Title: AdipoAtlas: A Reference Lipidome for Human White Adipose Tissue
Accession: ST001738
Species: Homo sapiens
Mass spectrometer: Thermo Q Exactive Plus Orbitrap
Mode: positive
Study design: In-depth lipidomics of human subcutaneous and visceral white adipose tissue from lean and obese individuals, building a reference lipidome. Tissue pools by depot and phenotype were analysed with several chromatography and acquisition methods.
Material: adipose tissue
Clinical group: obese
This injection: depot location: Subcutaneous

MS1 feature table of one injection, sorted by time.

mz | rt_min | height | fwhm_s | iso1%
667.527 | 18.94 | 1.6e6 | 10 | 48
750.540 | 18.94 | 6.5e5 | 11 | 39
118.065 | 18.95 | 2.1e6 | 6 | -
103.956 | 18.96 | 1.2e6 | 68 | -
149.023 | 18.97 | 2.2e6 | 8 | -
214.095 | 18.97 | 1.3e6 | 10 | -
578.484 | 18.99 | 5.7e5 | 22 | -
114.092 | 19.01 | 1.4e6 | 6 | -
605.584 | 19.01 | 8.2e5 | 11 | 41
603.496 | 19.02 | 2.8e6 | 10 | 35
563.503 | 19.02 | 1.3e6 | 8 | 33
629.511 | 19.02 | 1.3e6 | 9 | 32
577.480 | 19.02 | 1.3e6 | 23 | -
614.548 | 19.02 | 1.2e6 | 10 | -
592.566 | 19.02 | 6.9e5 | 11 | 51
619.470 | 19.02 | 6.0e5 | 10 | 36
159.011 | 19.02 | 2.3e6 | 23 | -
598.540 | 19.02 | 2.1e6 | 10 | 46
149.023 | 19.03 | 2.1e6 | 5 | -
118.065 | 19.03 | 2.0e6 | 3 | -
901.637 | 19.03 | 1.2e6 | 12 | 62
102.092 | 19.06 | 2.9e6 | 3 | -
551.503 | 19.06 | 1.8e6 | 11 | 37
591.496 | 19.07 | 2.5e6 | 10 | 44
943.697 | 19.07 | 2.4e6 | 8 | 30
184.073 | 19.07 | 1.8e6 | 9 | -
968.709 | 19.07 | 1.3e6 | 9 | 61
624.556 | 19.07 | 1.0e6 | 11 | -
587.544 | 19.07 | 7.4e5 | 16 | -
299.258 | 19.07 | 7.3e5 | 12 | 21
964.675 | 19.07 | 6.5e5 | 8 | 72
849.624 | 19.07 | 6.0e5 | 9 | 43
141.000 | 19.09 | 4.7e6 | 3 | -
586.540 | 19.09 | 2.0e6 | 16 | -
942.694 | 19.10 | 3.6e6 | 9 | -
814.631 | 19.10 | 3.3e6 | 30 | 48
102.092 | 19.10 | 2.8e6 | 4 | -
114.092 | 19.12 | 1.3e6 | 2 | -
159.030 | 19.12 | 1.0e6 | 8 | -
149.023 | 19.13 | 2.2e6 | 10 | -
159.011 | 19.14 | 2.1e6 | 6 | -
118.065 | 19.14 | 2.0e6 | 11 | -
184.073 | 19.17 | 3.1e6 | 5 | 6
782.622 | 19.17 | 2.9e6 | 14 | 23
849.606 | 19.17 | 8.0e5 | 14 | 49
214.084 | 19.18 | 1.4e6 | 10 | -
758.605 | 19.19 | 9.4e5 | 18 | 57
781.619 | 19.20 | 5.8e6 | 14 | -
102.092 | 19.20 | 2.8e6 | 11 | -
114.092 | 19.20 | 1.5e6 | 5 | -
784.582 | 19.20 | 1.4e6 | 19 | -
826.571 | 19.20 | 1.1e6 | 16 | 51
796.108 | 19.20 | 6.9e5 | 10 | -
797.593 | 19.20 | 6.4e5 | 13 | 64
811.099 | 19.21 | 7.6e5 | 11 | -
878.585 | 19.23 | 2.6e6 | 22 | 55
754.574 | 19.23 | 1.2e6 | 11 | 50
548.504 | 19.24 | 2.0e6 | 11 | -
118.065 | 19.25 | 1.8e6 | 3 | -
809.116 | 19.25 | 5.6e5 | 12 | 97
159.011 | 19.26 | 2.2e6 | 7 | -
662.571 | 19.26 | 9.9e5 | 11 | -
875.622 | 19.26 | 6.8e5 | 19 | -
215.095 | 19.26 | 6.1e5 | 9 | -
549.507 | 19.27 | 7.9e5 | 9 | -
746.569 | 19.29 | 3.6e6 | 11 | 44
118.065 | 19.29 | 2.1e6 | 12 | -
232.120 | 19.29 | 1.0e6 | 80 | -
768.551 | 19.29 | 7.8e5 | 12 | -
667.527 | 19.33 | 6.0e5 | 10 | -
808.638 | 19.34 | 3.1e6 | 16 | 27
149.023 | 19.34 | 2.4e6 | 8 | -
644.561 | 19.34 | 1.5e6 | 17 | 44
361.273 | 19.34 | 8.6e5 | 11 | 31
114.092 | 19.34 | 1.6e6 | 8 | -
601.518 | 19.34 | 9.2e5 | 12 | 36
618.545 | 19.35 | 3.8e6 | 9 | 39
102.092 | 19.35 | 2.7e6 | 4 | -
623.501 | 19.36 | 3.7e6 | 9 | 43
639.475 | 19.36 | 9.3e5 | 8 | 43
141.000 | 19.37 | 5.3e6 | 19 | -
649.516 | 19.41 | 1.3e6 | 12 | -
214.084 | 19.41 | 1.9e6 | 6 | -
311.258 | 19.41 | 6.0e5 | 15 | -
159.030 | 19.42 | 1.1e6 | 25 | -
102.092 | 19.43 | 2.7e6 | 8 | -
573.485 | 19.44 | 1.1e6 | 7 | 41
650.520 | 19.44 | 6.5e5 | 11 | -
798.637 | 19.44 | 5.7e5 | 20 | 54
226.951 | 19.45 | 1.5e6 | 11 | -
568.530 | 19.45 | 5.7e5 | 10 | 45
149.023 | 19.46 | 2.5e6 | 6 | -
114.092 | 19.46 | 1.6e6 | 5 | -
214.095 | 19.50 | 1.6e6 | 12 | -
149.023 | 19.51 | 2.3e6 | 4 | -
159.011 | 19.51 | 2.2e6 | 13 | -
651.532 | 19.52 | 8.0e5 | 11 | 52
659.501 | 19.54 | 2.2e6 | 26 | -
159.011 | 19.54 | 2.1e6 | 4 | -
118.065 | 19.54 | 2.1e6 | 5 | -
780.590 | 19.54 | 1.1e6 | 9 | 51
668.530 | 19.54 | 9.8e5 | 13 | -
831.694 | 19.54 | 6.0e5 | 10 | 75
160.023 | 19.56 | 8.7e5 | 85 | -
570.545 | 19.56 | 6.1e5 | 11 | 53
118.065 | 19.57 | 2.1e6 | 9 | -
607.548 | 19.58 | 4.7e6 | 10 | 23
646.576 | 19.58 | 1.8e6 | 9 | 42
102.092 | 19.60 | 2.1e6 | 4 | -
936.704 | 19.60 | 7.3e5 | 8 | 63
664.577 | 19.60 | 5.6e5 | 6 | 19
662.571 | 19.60 | 5.0e6 | 11 | -
149.023 | 19.60 | 2.3e6 | 6 | -
986.720 | 19.60 | 1.9e6 | 9 | -
621.545 | 19.60 | 1.8e6 | 10 | 41
615.565 | 19.60 | 1.8e6 | 11 | 15
214.084 | 19.60 | 1.6e6 | 17 | -
342.299 | 19.61 | 4.1e6 | 11 | 23
624.555 | 19.61 | 1.5e6 | 10 | 39
159.030 | 19.61 | 1.0e6 | 5 | -
340.292 | 19.62 | 3.1e6 | 10 | -
1212.034 | 19.62 | 2.3e6 | 12 | 75
1238.049 | 19.62 | 1.2e6 | 12 | 80
1241.059 | 19.62 | 1.2e6 | 10 | 75
595.529 | 19.63 | 4.9e6 | 11 | 42
643.588 | 19.63 | 3.6e6 | 10 | 16
645.533 | 19.63 | 2.7e6 | 15 | -
663.575 | 19.63 | 2.1e6 | 11 | -
662.511 | 19.63 | 1.7e6 | 16 | -
987.723 | 19.63 | 1.2e6 | 10 | 40
588.547 | 19.63 | 1.1e6 | 10 | 24
612.530 | 19.63 | 6.4e5 | 8 | -
612.582 | 19.63 | 5.7e5 | 12 | -
337.273 | 19.64 | 6.9e5 | 13 | 26
594.545 | 19.66 | 1.6e6 | 10 | 42
159.030 | 19.66 | 1.1e6 | 4 | -
1187.021 | 19.66 | 6.6e5 | 13 | 56
660.504 | 19.67 | 1.1e6 | 16 | -
761.653 | 19.67 | 8.5e5 | 10 | -
552.571 | 19.67 | 8.2e5 | 8 | 43
663.514 | 19.67 | 6.7e5 | 17 | -
341.305 | 19.67 | 6.3e5 | 11 | -
633.485 | 19.68 | 4.5e6 | 18 | 47
667.527 | 19.68 | 2.0e6 | 16 | -
648.543 | 19.68 | 1.3e6 | 15 | -
214.095 | 19.68 | 1.2e6 | 10 | -
685.498 | 19.68 | 1.1e6 | 13 | -
569.514 | 19.68 | 8.6e5 | 10 | 37
149.023 | 19.69 | 2.5e6 | 3 | -
215.096 | 19.70 | 6.6e5 | 3 | -
114.092 | 19.71 | 1.7e6 | 14 | -
1186.018 | 19.71 | 1.0e6 | 11 | -
630.618 | 19.71 | 7.9e5 | 9 | 39
607.470 | 19.71 | 7.4e5 | 11 | -
159.011 | 19.74 | 2.3e6 | 5 | -
118.065 | 19.74 | 2.0e6 | 3 | -
226.951 | 19.74 | 1.7e6 | 7 | -
103.956 | 19.74 | 1.2e6 | 45 | -
600.569 | 19.75 | 2.8e6 | 8 | 36
114.092 | 19.75 | 1.8e6 | 7 | -
664.588 | 19.75 | 1.0e6 | 11 | 50
214.084 | 19.77 | 1.6e6 | 15 | -
773.652 | 19.79 | 5.3e6 | 14 | 49
118.065 | 19.79 | 1.9e6 | 5 | -
669.543 | 19.79 | 1.6e6 | 8 | 48
962.721 | 19.81 | 6.2e5 | 10 | 61
795.634 | 19.82 | 1.3e6 | 14 | 55
775.659 | 19.82 | 6.5e5 | 13 | 19
141.000 | 19.85 | 5.2e6 | 4 | -
149.023 | 19.85 | 2.4e6 | 3 | -
159.011 | 19.85 | 2.2e6 | 4 | -
226.951 | 19.85 | 1.8e6 | 5 | -
730.574 | 19.85 | 2.2e6 | 11 | -
214.095 | 19.85 | 1.7e6 | 12 | 10
177.055 | 19.86 | 2.8e6 | 103 | -
149.023 | 19.87 | 2.5e6 | 3 | -
199.189 | 19.88 | 1.9e6 | 28 | -
731.577 | 19.88 | 1.1e6 | 11 | 25
821.650 | 19.89 | 2.3e6 | 19 | 44
171.149 | 19.89 | 8.8e5 | 143 | -
994.716 | 19.89 | 7.5e5 | 8 | 56
794.603 | 19.89 | 7.3e5 | 19 | -
752.556 | 19.89 | 5.9e5 | 12 | 40
773.625 | 19.91 | 2.1e6 | 19 | 22
114.092 | 19.91 | 1.6e6 | 5 | -
141.000 | 19.92 | 4.6e6 | 5 | -
118.065 | 19.92 | 1.9e6 | 6 | -
214.084 | 19.92 | 1.5e6 | 12 | -
772.621 | 19.93 | 4.3e6 | 20 | -
102.092 | 19.93 | 3.6e6 | 18 | -
146.980 | 19.93 | 3.4e6 | 98 | -
226.951 | 19.93 | 1.9e6 | 12 | -
628.603 | 19.93 | 1.6e6 | 8 | 54
223.096 | 19.93 | 1.4e6 | 154 | -
684.569 | 19.93 | 1.2e6 | 8 | 38
164.013 | 19.93 | 1.1e6 | 64 | -
631.527 | 19.93 | 9.6e5 | 9 | 39
605.511 | 19.93 | 9.6e5 | 14 | -
646.613 | 19.94 | 4.7e6 | 9 | 44
214.095 | 19.95 | 1.3e6 | 11 | -
